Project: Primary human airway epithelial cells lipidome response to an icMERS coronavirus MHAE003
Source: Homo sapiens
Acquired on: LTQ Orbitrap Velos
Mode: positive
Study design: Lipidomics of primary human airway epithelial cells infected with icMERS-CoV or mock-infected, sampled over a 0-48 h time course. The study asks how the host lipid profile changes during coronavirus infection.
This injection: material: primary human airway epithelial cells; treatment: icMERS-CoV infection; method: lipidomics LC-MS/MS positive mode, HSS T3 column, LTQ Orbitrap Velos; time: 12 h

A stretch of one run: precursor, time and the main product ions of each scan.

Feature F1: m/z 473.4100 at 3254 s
(116.9473,39), (132.1515,320), (132.9940,51), (135.0382,999), (136.0364,445), (137.1151,276), (202.2319,165), (246.2394,66), (247.2942,355), (248.1942,731), (249.2781,546), (303.7204,28), (319.7909,30), (334.8459,31), (356.6728,37), (362.0734,185), (399.7622,29), (417.4192,703), (426.1154,36), (428.5072,49), (454.6824,68), (456.2997,135).

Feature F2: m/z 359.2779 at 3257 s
(89.0818,245), (95.1315,32), (113.9474,22), (119.0584,41), (131.0941,44), (135.0989,999), (187.1900,40), (187.8689,28), (246.1741,42), (247.2659,680), (275.3427,20), (324.7390,47), (337.8434,67), (343.1930,32).

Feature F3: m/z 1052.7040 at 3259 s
(132.0725,43), (220.9625,41), (269.2467,984), (281.2464,158), (297.2773,143), (309.2781,999), (357.1178,59), (421.1975,49), (434.1195,42), (588.4761,51), (644.1156,52), (958.4932,45), (967.3160,45), (997.9730,44), (998.1396,46), (1044.0844,50).

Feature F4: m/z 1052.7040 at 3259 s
(269.2968,153), (548.7329,363), (566.6535,72), (710.5258,24), (728.7245,34), (791.4128,25), (872.9453,137), (890.9845,97), (895.0110,28), (906.9396,21), (913.0516,21), (1021.1348,23), (1035.0659,999), (1035.9258,40).

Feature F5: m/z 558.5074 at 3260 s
(230.0963,90), (338.6664,74), (395.7243,80), (423.7311,155), (428.7565,80), (441.8765,146), (455.7821,175), (469.7421,169), (470.8215,81), (471.6619,312), (482.8088,72), (483.7665,290), (486.0620,93), (495.7686,98), (497.7871,108), (498.9406,93), (502.5318,167), (511.8188,143), (523.8665,103), (539.7715,999), (540.7700,833), (541.6553,796).

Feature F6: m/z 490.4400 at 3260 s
(152.9087,35), (182.1683,37), (224.2096,30), (304.2987,66), (321.3905,38), (325.0847,36), (420.9481,67), (430.3159,78), (431.4442,85), (433.4386,145), (434.4100,102), (435.0981,58), (444.6551,46), (448.8158,92), (455.5507,69), (456.4553,37), (458.6788,47), (462.3195,77), (471.7314,47), (473.5381,999), (481.1029,113), (482.1031,43).

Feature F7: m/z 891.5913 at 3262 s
(583.5683,24), (607.6331,40), (631.8181,265), (746.9778,36), (758.8597,153), (759.8364,320), (760.8306,999), (859.9607,31), (873.8855,56).

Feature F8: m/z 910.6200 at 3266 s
(575.6738,70), (579.5526,64), (600.8315,66), (605.8932,245), (644.7407,63), (655.6045,85), (715.6228,70), (716.8308,999), (719.9388,63), (722.9561,61), (724.9421,379), (736.8226,57), (740.6815,80), (783.8217,88), (788.2240,62), (802.3784,79), (853.0057,92), (868.9432,60), (879.0471,99), (892.3978,113), (893.1331,134), (894.1261,77).

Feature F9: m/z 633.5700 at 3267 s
(135.1269,61), (163.1989,49), (175.2138,73), (176.2030,75), (177.1660,88), (178.2218,64), (192.2461,103), (249.3012,102), (250.2660,55), (263.3235,48), (264.2679,59), (267.3256,245), (268.3244,231), (292.3578,589), (293.3216,259), (347.3967,484), (348.4023,999), (558.7771,223), (559.7282,252), (576.8453,79), (577.8611,117), (615.8149,103).

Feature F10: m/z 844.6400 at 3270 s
(184.1844,485), (184.9823,116), (246.2351,61), (490.4988,83), (562.3010,63), (580.5078,79), (602.8732,62), (603.6871,59), (631.6586,132), (657.8846,88), (658.8927,104), (659.8536,801), (660.6594,94), (741.9305,97), (759.9503,340), (784.8580,111), (786.1083,65), (786.9111,999), (812.8734,123), (816.0726,102), (826.4246,147), (827.1682,119).

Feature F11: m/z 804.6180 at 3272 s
(184.1254,999), (184.9733,55), (246.2940,59), (247.2071,37), (504.3141,36), (549.7692,39), (605.8551,94), (617.7986,61), (618.8409,43), (619.7440,374), (620.8374,27), (621.8353,61), (663.9320,55), (744.7881,43), (745.7485,345), (746.8596,95), (760.9766,33), (772.9116,42), (786.8440,184), (787.8872,39).

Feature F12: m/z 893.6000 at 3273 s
(533.5986,127), (585.6031,185), (586.5593,131), (587.8350,112), (608.5774,111), (609.5881,130), (627.9851,128), (631.8817,223), (632.8979,330), (633.8348,999), (708.8612,99), (747.8145,94), (760.9432,246), (761.8038,165), (762.8640,421), (806.6777,110), (808.9543,113), (833.9958,136), (834.8751,94), (861.9863,899), (875.8263,632), (876.9126,202).

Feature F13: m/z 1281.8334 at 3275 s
(282.1896,328), (447.6569,254), (477.1793,314), (527.3944,214), (579.7859,234), (654.7985,384), (666.8641,412), (758.8967,839), (771.1495,230), (785.9305,765), (829.1393,229), (906.9878,384), (927.9139,288), (971.9308,275), (991.2377,999), (1144.5103,591), (1160.5764,224), (1205.9543,293), (1222.4377,690), (1223.2485,710), (1257.9094,216), (1264.6614,414).

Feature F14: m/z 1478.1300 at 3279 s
(692.7935,935), (693.7720,999), (694.7584,235), (706.6926,100), (707.8380,114), (717.8900,35), (720.8887,55), (732.0647,34), (732.7795,328), (746.7746,348), (758.7792,109), (760.8728,53), (784.8024,818), (785.8126,909), (786.8810,265), (798.9401,107), (799.8715,164), (800.9100,37), (967.8778,79), (968.9573,174), (1418.5485,75), (1419.4413,36).

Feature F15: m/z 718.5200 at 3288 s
(184.1315,999), (185.0850,169), (476.4759,29), (477.5198,50), (575.7480,66), (576.7188,733), (577.6891,92).

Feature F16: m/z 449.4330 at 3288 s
(111.0842,104), (127.0907,123), (155.1591,224), (169.1995,322), (225.2841,999), (254.1032,72), (268.2406,71), (430.6839,163).

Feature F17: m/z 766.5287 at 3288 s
(93.0697,21), (95.0853,47), (107.0853,21), (109.1009,29), (119.0853,27), (121.1007,30), (124.9994,24), (133.1008,23), (135.1165,21), (184.0728,999), (203.1787,26), (265.2518,25), (339.2885,154), (625.5177,314).

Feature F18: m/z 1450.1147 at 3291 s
(692.7755,999), (693.7833,361), (704.8130,21), (706.8549,116), (707.7662,36), (718.8475,21), (758.8194,725), (759.8251,258), (772.8207,147), (773.7931,67), (876.0162,30), (941.8618,106), (943.0049,41), (1391.4788,26), (1392.5144,30).

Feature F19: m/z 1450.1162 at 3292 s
(692.7379,999), (706.7161,113), (716.7820,89), (717.8421,36), (718.8574,27), (732.8317,46), (733.8006,57), (734.8419,26), (746.8675,25), (758.8002,795), (759.9053,26), (772.8027,154), (875.8947,22), (941.8259,123), (1391.5049,38).

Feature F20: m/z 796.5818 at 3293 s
(184.1051,999), (613.7053,31), (736.7493,23), (737.7009,539), (778.8993,31).

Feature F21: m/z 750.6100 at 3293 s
(97.1013,40), (109.1010,20), (121.1008,25), (131.0699,98), (135.1162,23), (149.0807,44), (149.1325,21), (184.0729,999), (185.0765,346), (186.0773,403), (187.0812,97), (219.2097,46), (237.2207,156), (280.2672,22), (299.2943,30), (363.2891,52), (385.2910,73), (388.2603,64), (471.3087,43), (585.4273,21), (609.5443,191).

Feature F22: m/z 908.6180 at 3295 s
(255.2539,250), (308.1504,706), (309.8406,308), (370.3643,420), (373.7336,205), (541.6267,473), (577.9339,214), (639.9140,247), (645.8346,247), (646.5316,327), (647.7320,378), (658.7721,283), (690.0510,240), (713.8582,413), (777.9550,639), (809.8456,421), (817.4344,498), (834.8801,244), (847.4559,256), (872.8091,242), (891.1017,433), (892.1262,999).

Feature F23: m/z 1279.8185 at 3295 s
(286.3524,265), (287.0140,298), (411.7912,279), (455.6938,272), (470.5546,337), (543.8199,373), (592.6271,381), (606.5006,248), (793.3086,402), (820.8365,255), (860.5144,334), (882.8893,331), (919.2565,304), (971.2437,281), (989.0148,999), (989.9790,525), (1016.9623,234), (1069.6235,253), (1107.4357,451), (1208.8291,447), (1216.8257,322), (1264.5414,479).

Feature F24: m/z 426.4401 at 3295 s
(117.1536,309), (142.1212,335), (143.1848,292), (184.0608,256), (213.2170,228), (218.0287,189), (260.2066,214), (269.7202,213), (291.8653,190), (296.7616,215), (298.8224,528), (325.7498,999), (328.6990,886), (335.9489,551), (370.7403,295), (372.3444,969), (381.4628,198), (385.2233,336), (394.3972,550), (395.8717,191), (411.2004,532), (413.0055,342).

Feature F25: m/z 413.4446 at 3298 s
(368.5927,999), (369.5370,55), (395.5819,22).

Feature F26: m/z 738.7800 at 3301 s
(106.9143,22), (120.9658,280), (121.1012,34), (145.9972,40), (146.9814,471), (164.0079,999), (184.0728,357), (185.0761,74), (186.0773,39), (279.2666,80), (413.1991,24), (434.5064,25), (439.2228,22), (474.2858,23), (485.5653,23), (533.4914,151), (555.4737,108), (575.5020,501), (597.4838,927), (679.4657,994), (695.4602,441).

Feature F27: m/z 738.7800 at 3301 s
(184.1128,20), (597.6920,348), (615.7545,37), (679.6851,999), (680.5627,36), (695.6798,632), (720.6631,30), (721.7594,20).

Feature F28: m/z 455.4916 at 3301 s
(167.2155,134), (178.9709,120), (201.2440,381), (203.1266,288), (218.2085,999), (219.1330,177), (241.2950,110), (261.1750,80), (327.3100,89), (340.7209,82), (355.7099,114), (381.6675,454), (385.6883,316), (397.4093,824), (399.3881,643), (412.8662,235), (414.9007,101), (419.6862,242), (424.7567,116), (425.6723,544), (426.8775,96), (441.7333,78).

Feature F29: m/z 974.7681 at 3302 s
(281.2467,93), (282.2502,70), (309.2780,89), (310.2821,62), (327.0758,29), (368.3873,111), (383.1395,257), (439.2022,999), (495.2643,997), (551.3260,177).

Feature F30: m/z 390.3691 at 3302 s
(95.9216,11), (109.1007,17), (125.8452,15), (179.0783,15), (256.3128,15), (292.2995,291), (306.1822,55), (390.3698,999).
